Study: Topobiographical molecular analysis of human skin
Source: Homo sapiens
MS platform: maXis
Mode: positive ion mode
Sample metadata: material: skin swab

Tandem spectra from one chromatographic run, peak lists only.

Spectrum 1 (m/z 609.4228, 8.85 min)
606.9667	100
606.4658	65
423.3613	59
607.4713	57
597.9547	41
598.4485	35
173.1515	34
598.9536	31
117.0882	17
601.4344	15
231.1970	13
424.3661	13
600.4269	12
269.7198	10

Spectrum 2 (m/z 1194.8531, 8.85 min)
157.0994	100
159.1118	100
252.1638	100
205.1926	96
591.4196	96
633.4010	96
373.1833	92
1076.3060	92
247.0940	88
531.3975	88
867.6119	88
129.0663	84
173.1462	84
271.0921	84

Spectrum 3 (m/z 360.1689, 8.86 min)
163.0735	100
105.0325	53
164.0765	14
149.0177	3
321.1048	3
107.9651	3
233.2216	3
106.0326	3
217.0733	3
221.1521	3
256.2179	3
341.2221	3

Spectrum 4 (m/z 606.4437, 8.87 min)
597.9518	100
598.4550	69
173.1525	43
598.9524	36
115.1102	21
231.1942	20
600.9280	15
233.1749	14
600.4288	13
599.4576	13
604.5484	12
365.1347	12
269.7164	12
298.7374	10

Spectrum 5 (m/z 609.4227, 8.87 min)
606.9697	100
606.4679	84
607.4686	61
423.3600	45
598.4517	35
598.9561	24
597.9515	21
173.1519	20
231.1945	17
600.4288	15
117.0901	13
424.3641	13
233.1748	12
272.1976	10

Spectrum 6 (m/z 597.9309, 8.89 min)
173.1527	100
115.1109	56
231.1941	55
269.7206	39
117.0888	31
405.3220	25
327.7566	25
595.4836	23
272.1971	21
174.1548	21
175.1313	20
270.2221	20
298.7395	20
429.2827	19

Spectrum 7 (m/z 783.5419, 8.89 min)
365.1354	100
780.5947	54
781.0981	45
781.6008	26
366.1387	16
173.1520	7
115.1092	6
367.1370	5
175.0120	4
337.1061	4
117.0900	3
159.1376	3
163.0760	3
233.1710	3

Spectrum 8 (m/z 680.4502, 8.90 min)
365.1356	100
337.1046	73
663.4515	44
261.1095	26
664.4531	26
338.1082	23
366.1374	23
383.1358	23
439.2002	22
495.2719	16
665.4622	11
327.0765	11
367.1404	7
607.4004	7

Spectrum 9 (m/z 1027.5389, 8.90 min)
365.1350	100
366.1398	28
685.4351	13
686.4509	11
496.2729	10
611.9182	5
422.0960	5
495.2727	5
119.0855	5
576.4283	5
461.2708	5
1024.6776	5
141.1098	4
275.8803	4

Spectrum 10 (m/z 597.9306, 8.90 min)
173.1527	100
231.1948	72
269.7177	70
117.0896	45
233.1750	41
115.1120	39
298.7393	35
291.2134	29
327.7545	29
563.5084	26
289.2362	24
272.6973	22
595.4800	21
174.1545	18

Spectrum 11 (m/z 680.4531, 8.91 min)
365.1359	100
663.4555	72
337.1029	51
439.2026	33
383.1401	30
664.4570	27
366.1383	21
338.1078	20
327.0770	19
665.4619	14
261.1059	13
384.1431	13
440.2007	10
495.2628	8

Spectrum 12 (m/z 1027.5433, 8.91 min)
365.1352	100
366.1378	30
686.4431	14
664.4632	9
685.4369	8
496.2643	7
317.1781	6
1024.7164	5
663.4442	5
573.4155	5
495.2630	5
665.4703	4
575.4372	4
274.1460	4

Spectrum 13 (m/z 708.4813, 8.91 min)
365.1360	100
366.1368	19
663.4549	16
664.4551	13
383.1372	13
439.2008	13
327.0782	9
440.2070	9
337.1007	6
251.0470	5
384.1463	5
367.1406	5
495.2666	4
607.4078	4

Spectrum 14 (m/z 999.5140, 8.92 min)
337.1035	100
338.1049	23
685.4403	22
997.7105	6
687.4375	5
309.2906	4
339.1117	4
664.4600	4
996.8267	4
337.2723	4
225.1087	3
337.2321	3
526.2933	3
663.4492	3

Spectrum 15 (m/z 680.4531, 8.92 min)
663.4527	100
365.1343	67
664.4537	48
337.1027	47
383.1378	31
439.2001	29
366.1358	26
327.0752	14
495.2629	12
261.1073	12
665.4568	11
607.3936	9
384.1423	9
440.2008	8

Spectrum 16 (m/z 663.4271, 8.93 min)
327.0781	100
383.1403	86
365.1367	77
607.3884	70
608.3870	45
439.1995	37
384.1409	31
440.2104	28
251.0435	23
307.1029	21
328.0800	19
283.2624	17
551.3251	16
299.2418	14

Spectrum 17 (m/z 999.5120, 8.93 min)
337.1025	100
338.1051	21
685.4321	13
686.4384	13
339.1080	8
95.0480	3
612.4572	3
996.8381	3
355.1221	2
245.1573	2
415.2361	2
577.4221	2
663.4510	2
193.0521	2

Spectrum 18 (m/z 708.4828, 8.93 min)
365.1343	100
663.4523	35
366.1367	21
439.1992	16
383.1353	15
664.4493	15
495.2675	8
384.1411	7
367.1445	7
440.2024	7
327.0775	6
496.2675	5
328.0762	4
497.2666	4

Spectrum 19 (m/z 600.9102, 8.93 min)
598.4551	100
597.9566	49
173.1525	48
365.1361	43
598.9572	39
115.1105	38
298.7391	35
231.1935	32
243.1759	28
330.2374	25
233.1134	22
359.7499	21
270.2131	20
174.1511	19

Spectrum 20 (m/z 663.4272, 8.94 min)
327.0757	100
383.1396	55
607.3900	47
365.1336	28
439.2000	22
608.3851	22
551.3309	16
440.2055	16
495.2631	16
251.0479	13
661.4663	12
384.1400	12
552.3278	11
328.0739	9

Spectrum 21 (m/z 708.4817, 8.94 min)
365.1339	100
663.4487	29
366.1361	25
439.2007	21
327.0767	17
495.2587	15
383.1375	13
440.2055	10
664.4531	10
384.1424	8
496.2570	6
367.1408	5
307.1063	4
122.9780	4

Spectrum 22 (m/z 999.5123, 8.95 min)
337.1021	100
338.1051	19
685.4321	18
686.4323	10
495.2591	6
687.4286	4
339.1079	4
663.4529	3
496.2691	3
997.3150	3
208.1390	2
111.0753	2
261.1418	2
424.0934	2

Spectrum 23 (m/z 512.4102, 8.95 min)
211.1300	100
113.0579	27
193.1205	20
133.0992	17
99.0420	16
175.1072	13
212.1341	12
177.0928	10
147.1136	9
179.1008	9
178.1151	9
194.1250	9
134.1014	8
510.3762	8

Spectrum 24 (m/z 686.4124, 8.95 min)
603.4885	100
665.4594	87
684.6448	83
281.2409	70
295.2607	60
600.4410	59
667.4653	59
365.1360	57
440.2044	55
405.3407	51
444.8328	51
666.4609	49
261.1097	47
181.1126	45

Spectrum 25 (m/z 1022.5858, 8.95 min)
365.1333	100
495.2596	26
439.1983	21
663.4487	20
664.4525	18
685.4273	17
496.2650	13
366.1370	10
440.2046	7
551.3244	7
383.1393	6
665.4532	5
552.3276	4
680.4813	4

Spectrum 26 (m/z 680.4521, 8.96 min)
663.4508	100
664.4540	43
365.1330	41
383.1375	35
439.2004	31
327.0757	26
337.1017	15
607.3857	12
366.1368	11
665.4540	11
440.2021	9
495.2634	9
384.1414	9
328.0802	9

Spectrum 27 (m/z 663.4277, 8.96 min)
383.1387	100
327.0749	67
439.1998	46
607.3893	40
365.1352	28
328.0768	26
440.2012	20
551.3267	19
366.1449	16
384.1403	15
495.2639	12
609.3892	10
283.2620	9
329.0796	9

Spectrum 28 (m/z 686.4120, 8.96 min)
665.4574	100
610.3867	87
666.4636	81
163.0785	68
281.2312	64
385.1483	62
650.5714	62
204.1486	55
609.3950	53
683.9957	49
254.2073	47
270.2068	45
365.1346	45
425.3721	45

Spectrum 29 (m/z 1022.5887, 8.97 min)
365.1346	100
495.2646	34
663.4498	24
496.2652	17
439.1985	14
664.4515	12
685.4311	10
366.1365	10
551.3255	8
665.4581	8
343.1498	4
163.0735	4
505.3885	4
552.3352	4

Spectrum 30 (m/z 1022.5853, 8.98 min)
365.1348	100
663.4533	26
495.2623	25
664.4537	16
439.1986	14
685.4349	13
366.1340	10
496.2647	9
551.3271	8
440.2031	7
686.4264	7
607.3908	5
1019.6960	5
343.1517	5

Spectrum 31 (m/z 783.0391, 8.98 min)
781.0939	100
780.5928	78
365.1326	67
366.1328	17
117.0911	12
115.1080	8
173.1493	8
367.1402	7
231.1919	6
337.1012	6
175.1291	6
772.5884	6
779.6833	5
780.2861	5

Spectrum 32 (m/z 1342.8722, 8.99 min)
607.3899	100
551.3269	96
663.4513	95
495.2635	70
680.4799	61
664.4495	54
685.4319	46
552.3353	44
608.3932	40
686.4263	36
609.3914	21
665.4492	18
496.2651	13
287.1772	11

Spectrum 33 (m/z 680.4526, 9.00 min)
663.4518	100
383.1384	41
664.4519	39
439.2004	33
365.1331	29
337.1028	21
327.0767	16
495.2644	14
607.3885	13
665.4576	12
440.2034	10
384.1417	10
366.1360	9
328.0761	5

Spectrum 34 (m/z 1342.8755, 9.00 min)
663.4545	100
607.3876	72
551.3267	49
685.4324	49
664.4526	33
608.3926	27
680.4781	27
552.3323	24
686.4403	24
495.2668	19
665.4561	15
681.4838	13
609.3907	12
683.5154	12

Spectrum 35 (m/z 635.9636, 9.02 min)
633.4525	100
337.0988	97
283.2578	85
365.1320	73
173.1526	67
633.5405	61
626.9688	52
627.4715	49
627.9850	49
629.4434	49
338.0980	45
339.2828	41
95.0807	39
311.2310	36

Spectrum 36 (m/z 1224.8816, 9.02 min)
309.2755	100
561.4113	21
551.3124	15
562.4044	13
310.2771	12
563.4261	12
920.7684	12
495.2617	11
311.2810	10
763.5956	10
277.1344	10
563.4627	10
1044.7035	10
363.1425	9

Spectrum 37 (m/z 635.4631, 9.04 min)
337.1005	100
627.4750	98
626.9717	85
115.1094	78
633.5472	75
231.1962	53
632.5859	51
173.1521	47
365.1316	47
284.2622	42
325.1942	41
627.9752	41
121.0651	40
137.1064	40

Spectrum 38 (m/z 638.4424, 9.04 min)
635.4855	100
635.9902	60
636.4874	44
626.9719	16
627.4728	14
298.7402	12
115.1085	12
173.1519	11
338.1059	11
337.1016	10
347.2785	9
308.2393	7
629.4504	7
231.1944	7

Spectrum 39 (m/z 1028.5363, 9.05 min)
365.1340	100
366.1364	17
685.4285	9
686.4362	5
283.2590	4
1026.8232	2
1026.7023	2
601.4743	2
1026.7534	2
1025.7926	2

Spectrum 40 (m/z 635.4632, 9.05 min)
626.9763	100
627.4752	85
632.5746	48
117.0880	42
173.1533	40
627.9767	38
337.1021	37
115.1085	28
298.7364	27
629.4415	23
327.7599	21
633.5328	21
175.1318	20
630.4596	20

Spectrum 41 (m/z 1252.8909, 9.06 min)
231.1916	100
117.0887	83
174.1573	67
191.1105	67
663.4432	64
588.4589	62
761.6469	62
421.3508	60
1249.8311	60
345.1295	55
491.3647	55
173.1513	52
291.2171	52
622.4303	52

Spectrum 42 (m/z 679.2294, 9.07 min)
365.1331	100
663.4503	71
337.1014	69
366.1371	30
383.1375	29
327.0763	24
439.1999	23
664.4523	17
677.4778	15
338.1061	15
495.2605	12
384.1406	12
367.1381	11
283.2606	11

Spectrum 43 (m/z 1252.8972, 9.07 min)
173.1532	100
115.1072	82
589.4965	60
685.4262	60
593.5015	58
117.0874	56
521.2133	53
576.4971	49
231.1954	47
839.8586	47
108.8800	44
546.4370	42
687.3672	42
775.6421	42

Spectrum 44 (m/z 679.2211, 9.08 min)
365.1332	100
337.1008	68
366.1360	30
664.4568	24
663.4484	18
338.1045	14
383.1405	13
283.2628	12
327.0763	12
495.2675	8
284.2610	7
665.4592	6
676.6040	6
676.4353	6

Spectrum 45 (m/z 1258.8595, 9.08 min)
1255.9479	100
1254.9408	96
1253.9366	67
1256.9590	39
455.3694	31
180.0868	27
502.3864	27
159.1218	25
233.0818	25
396.3612	25
516.4040	24
553.4233	24
169.0969	23
255.0575	23

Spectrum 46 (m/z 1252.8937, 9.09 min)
173.1502	100
117.0896	98
115.1104	67
1235.9176	61
593.4831	46
309.2357	45
721.6078	45
159.1421	42
350.9234	40
115.0903	39
231.1957	39
648.4761	39
359.1988	37
539.2784	37

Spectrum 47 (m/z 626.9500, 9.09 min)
173.1515	100
269.7190	56
233.1711	37
115.1113	28
214.1541	25
272.1966	22
231.1936	22
174.1509	21
281.2479	21
298.7421	21
336.7602	21
424.3605	19
623.4329	17
365.2871	16

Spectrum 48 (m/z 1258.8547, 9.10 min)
1254.9474	100
1253.9485	62
1255.9547	55
1256.9423	22
430.3611	18
295.2725	18
337.1179	17
487.3545	15
633.3965	15
563.4584	14
397.1617	13
377.2272	13
545.1069	13
1160.7167	13

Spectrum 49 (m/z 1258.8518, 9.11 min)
1254.9446	100
1253.9554	77
1255.9569	67
1256.9537	24
365.1348	17
173.1610	16
219.2172	13
412.3406	13
747.5568	13
116.1144	12
375.2183	12
955.6025	11
265.1319	11
289.2398	11

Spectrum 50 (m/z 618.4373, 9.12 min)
231.1938	100
173.1528	59
599.4492	53
291.2185	51
616.4632	49
365.1379	45
395.3672	45
175.1313	39
600.4380	37
269.2470	36
524.3949	36
115.1122	35
311.2896	33
349.2542	33

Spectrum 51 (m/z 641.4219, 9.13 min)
638.4675	100
637.9661	98
638.9686	43
639.4670	15
629.9566	9
629.4542	6
231.1938	6
173.1525	5
630.4524	4
309.2766	4
117.0893	3
365.1295	3
115.1106	3
301.2162	3

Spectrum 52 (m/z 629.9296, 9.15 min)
173.1515	100
627.4743	63
283.2609	62
626.9747	62
627.9769	41
231.1951	40
115.1093	31
233.1725	23
309.2797	21
214.1497	18
272.1966	18
341.2661	17
215.1590	16
308.2505	16

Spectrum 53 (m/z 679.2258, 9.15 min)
365.1337	100
337.1028	48
366.1365	19
338.1074	11
283.2621	9
677.4992	7
676.6116	6
677.4136	5
367.1414	5
607.3823	5
657.4224	4
327.0713	4
347.2941	4
439.2048	4

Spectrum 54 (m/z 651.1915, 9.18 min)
337.1032	100
338.1086	25
649.4915	19
648.5496	11
255.2260	10
648.4681	10
649.5377	10
647.6044	8
323.2932	8
256.2270	7
649.6146	7
365.1350	7
325.2922	7
648.6136	6

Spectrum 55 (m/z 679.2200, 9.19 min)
365.1332	100
337.1014	34
366.1353	29
283.2586	17
338.1091	13
367.1464	6
284.2620	6
677.6028	6
339.1091	5
675.5004	5
676.6044	5
335.1782	4
677.4639	4
297.2773	3

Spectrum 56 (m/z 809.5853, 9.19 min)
365.1315	100
283.2646	42
465.3607	20
807.6122	16
117.0921	15
173.1535	12
366.1370	12
233.1665	11
807.5453	11
319.0841	10
804.5808	10
108.0869	9
232.1812	9
806.5999	9

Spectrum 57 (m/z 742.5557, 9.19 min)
262.2497	100
724.5743	92
562.5154	76
725.5709	58
563.5193	37
544.5084	34
309.2780	17
245.2208	17
263.2591	17
545.5086	17
366.1356	15
283.2519	14
281.2625	14
726.5726	13

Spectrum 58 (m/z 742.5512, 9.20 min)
562.5165	100
262.2513	95
724.5698	92
725.5718	68
563.5190	40
544.5059	22
263.2516	13
726.5757	12
95.0731	12
250.2520	12
309.2711	11
564.5186	10
280.2650	10
264.2637	8

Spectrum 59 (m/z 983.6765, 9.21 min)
335.2158	100
671.4843	73
685.4557	68
317.2104	42
672.4919	42
979.7546	35
336.2272	30
980.7617	28
231.1948	25
365.1326	25
764.5633	24
375.2442	24
621.4391	22
729.4471	22

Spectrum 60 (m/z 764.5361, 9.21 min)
365.1309	100
762.5654	74
446.2938	71
337.0997	67
283.2584	66
760.5286	48
175.1322	47
357.7718	47
376.2196	47
725.5272	47
282.2491	45
202.0492	43
292.3007	43
348.2851	43

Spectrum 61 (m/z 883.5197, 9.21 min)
365.1350	100
337.0974	85
366.1322	78
177.0904	62
311.2875	58
880.7521	54
339.3215	49
105.0312	42
149.0954	41
571.4009	41
270.2122	39
269.7124	38
515.3430	36
881.6840	36

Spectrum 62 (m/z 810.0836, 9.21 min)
365.1341	100
366.1376	36
283.2609	21
807.6212	14
233.1751	12
173.1511	11
361.1718	10
806.6008	8
173.1985	8
589.4967	8
807.5306	8
337.1043	7
149.0978	7
117.0891	7

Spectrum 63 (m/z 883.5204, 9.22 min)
365.1346	100
177.0853	91
879.6193	80
261.1077	73
545.2358	67
233.1760	55
97.0626	49
879.6747	49
105.0332	47
177.1349	47
568.4795	45
627.3957	44
768.8852	44
880.7353	44

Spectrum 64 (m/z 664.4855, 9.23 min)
365.1340	100
662.5557	56
271.1855	36
337.1064	28
655.9930	27
173.1528	26
396.3742	26
661.5217	26
656.5026	24
366.1387	23
117.0883	22
395.3526	19
299.1589	18
386.2971	18

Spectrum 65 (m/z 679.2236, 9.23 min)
365.1344	100
337.1017	46
366.1360	26
338.1030	13
677.6138	13
676.6030	7
284.2623	7
283.2613	6
269.2476	5
677.4984	5
383.1343	5
367.1340	5
241.2130	4
363.2534	4

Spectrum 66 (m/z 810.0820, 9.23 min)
365.1336	100
283.2575	20
233.1705	11
173.1519	10
231.1897	8
801.5831	8
117.0883	7
174.1496	7
284.2628	7
807.6931	7
115.1067	7
806.6680	6
366.1377	6
151.1073	6

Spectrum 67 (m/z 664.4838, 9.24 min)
365.1332	100
656.4895	52
655.9938	41
656.9937	39
662.5831	36
366.1316	35
662.5430	35
117.0902	32
173.1515	29
661.6086	26
298.7378	24
231.1907	23
115.0773	22
175.1330	21

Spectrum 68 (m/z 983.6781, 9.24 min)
671.4783	100
335.2137	53
685.4568	36
365.1295	36
672.4762	33
981.7256	27
306.2079	26
283.2617	24
336.2203	21
535.5214	20
686.4642	20
979.7442	20
498.9209	19
141.1091	18

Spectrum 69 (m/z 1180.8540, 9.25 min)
309.2755	100
310.2814	37
311.2830	13
365.1350	12
337.1002	11
283.2634	10
766.5878	9
247.1688	9
249.0980	9
287.2275	9
677.4680	9
1178.9388	9
161.1243	8
289.2392	8

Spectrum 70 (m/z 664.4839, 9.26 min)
655.9944	100
365.1329	81
656.4955	64
173.1518	59
115.1108	55
117.0903	37
233.1736	27
656.9979	27
175.1306	24
269.2437	21
658.4779	21
231.1948	19
301.2211	18
662.5451	18

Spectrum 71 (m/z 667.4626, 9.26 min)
664.5063	100
665.0109	65
665.5120	50
173.1520	16
656.5018	12
115.1114	11
655.9921	10
117.0889	9
269.7146	6
231.1932	6
656.9966	5
658.9705	5
658.4697	5
365.1336	4

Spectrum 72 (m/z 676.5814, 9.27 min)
365.1339	100
337.1012	75
283.2591	31
366.1390	21
674.5855	19
338.1100	15
241.2122	10
284.2731	8
163.0721	8
361.2249	8
261.1037	7
663.4504	7
281.2462	7
269.2492	6

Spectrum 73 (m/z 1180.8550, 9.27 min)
309.2774	100
310.2825	19
311.2766	10
589.4536	9
1177.7635	8
133.0607	8
147.1235	8
369.2533	8
341.1561	7
1178.8344	7
365.1258	7
672.4894	7
337.1222	6
393.2250	6

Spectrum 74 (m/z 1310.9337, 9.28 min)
117.0847	100
764.5491	97
742.5987	83
231.1923	78
988.6666	75
191.0356	69
758.0157	69
645.5186	67
570.2384	64
685.4261	64
700.5514	64
805.1215	64
117.0998	61
487.2849	61

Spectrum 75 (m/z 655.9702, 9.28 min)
173.1517	100
411.3601	99
309.2770	83
231.1913	75
412.3603	53
327.7622	52
272.1950	45
175.1328	44
337.1036	44
117.0904	44
379.2558	43
365.1327	42
298.7386	41
386.3045	41

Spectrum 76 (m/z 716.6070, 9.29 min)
281.2458	100
337.1031	58
313.3084	53
283.2597	51
177.0856	35
241.2170	34
282.2508	31
214.1631	26
343.2162	26
630.5258	25
699.6057	25
713.7050	24
133.0999	23
307.2534	23

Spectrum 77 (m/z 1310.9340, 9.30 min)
115.1098	100
173.1537	83
115.0736	56
117.0871	53
746.5548	49
429.3319	39
537.4579	39
427.2417	36
505.4099	36
689.5350	36
231.1951	35
431.0968	35
503.2311	35
725.5461	35

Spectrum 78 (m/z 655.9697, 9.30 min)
173.1515	100
327.7623	58
309.2773	53
231.1951	44
298.7383	43
115.1110	41
401.2295	38
269.7154	35
356.7791	33
338.1071	30
311.2256	26
402.2298	26
379.2475	24
174.1559	23

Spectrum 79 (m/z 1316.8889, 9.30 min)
1313.9962	100
1312.0049	79
1312.9773	71
505.3756	29
365.1408	28
1314.9797	26
579.3003	21
669.4718	21
534.9995	19
429.3455	18
746.4950	18
290.0776	17
877.4835	17
1241.9043	17

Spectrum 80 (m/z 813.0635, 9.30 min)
810.1158	100
365.1364	85
809.6153	67
810.6192	63
366.1376	27
115.1097	21
811.1136	19
173.1528	18
499.3404	15
283.2587	10
500.3405	9
809.7016	8
367.1358	8
337.1029	8

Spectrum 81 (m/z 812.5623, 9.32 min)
365.1337	100
809.6165	97
810.1167	85
810.6210	46
366.1382	40
173.1518	16
499.3370	11
337.1034	9
231.1968	9
367.1410	8
500.3430	7
115.1095	6
801.0983	5
283.2602	5

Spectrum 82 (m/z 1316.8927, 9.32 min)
1312.9932	100
1311.9915	85
1313.9951	41
1315.0023	25
115.1099	21
173.1430	19
270.2553	19
604.5277	18
97.0687	17
162.8809	17
392.3155	17
118.0927	17
591.5078	17
646.5458	17

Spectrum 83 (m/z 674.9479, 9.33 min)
365.1346	100
337.1042	49
283.2607	27
284.2664	10
671.4812	9
343.1523	8
281.2424	7
241.2146	7
366.1379	6
261.1063	6
163.0733	6
360.1769	6
672.4999	6
670.9683	5

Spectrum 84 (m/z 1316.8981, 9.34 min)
1312.9901	100
1313.9999	98
1311.9899	81
246.1418	22
1314.9730	22
117.0865	20
737.4324	20
307.2180	18
311.2947	18
1256.1566	18
116.1163	17
248.1922	17
563.3647	17
673.5933	17

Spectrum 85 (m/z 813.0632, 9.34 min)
810.1156	100
809.6127	82
810.6176	56
365.1340	27
811.1137	24
173.1514	19
366.1393	11
233.1703	10
115.1106	10
117.0892	9
499.3373	9
337.0983	8
231.1933	8
283.2634	6

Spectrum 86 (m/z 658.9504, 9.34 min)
655.9959	100
656.4938	94
173.1520	69
309.2764	62
657.0025	50
115.1104	31
365.1342	27
401.2292	26
231.1925	24
327.7586	21
117.0901	20
175.1305	20
289.2361	17
356.7773	17

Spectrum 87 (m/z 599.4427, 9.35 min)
411.3584	100
295.1899	41
412.3627	39
261.1061	12
255.2301	12
365.1369	12
277.1781	10
175.0138	9
296.1888	8
213.1104	8
107.0482	6
157.1004	6
301.1575	6
167.1043	6

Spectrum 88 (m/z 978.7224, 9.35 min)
335.2163	100
631.4943	78
671.4877	68
685.4567	67
277.2162	66
309.2804	66
283.2654	57
672.4968	51
499.3728	46
109.0980	45
95.0867	44
163.1123	43
123.1153	41
161.1295	38

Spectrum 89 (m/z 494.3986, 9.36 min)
193.1200	100
175.1105	28
133.0987	20
163.0744	19
297.2752	17
105.0693	16
99.0403	13
157.1019	12
141.0903	9
149.0250	9
213.1456	9
91.0504	9
105.0333	9
392.1847	9

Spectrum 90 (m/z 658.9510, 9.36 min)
656.4974	100
309.2760	75
231.1922	50
655.9930	46
656.9970	40
117.0911	36
173.1516	34
365.1298	32
233.1743	26
115.1117	22
621.4572	20
290.2445	19
243.1727	17
299.2440	17

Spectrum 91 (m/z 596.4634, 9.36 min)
411.3589	100
295.1878	51
412.3583	22
277.1770	20
296.1869	17
594.5121	12
593.5018	11
327.2870	10
259.1660	9
151.1088	8
397.3753	8
130.0756	8
581.4678	8
213.1059	7
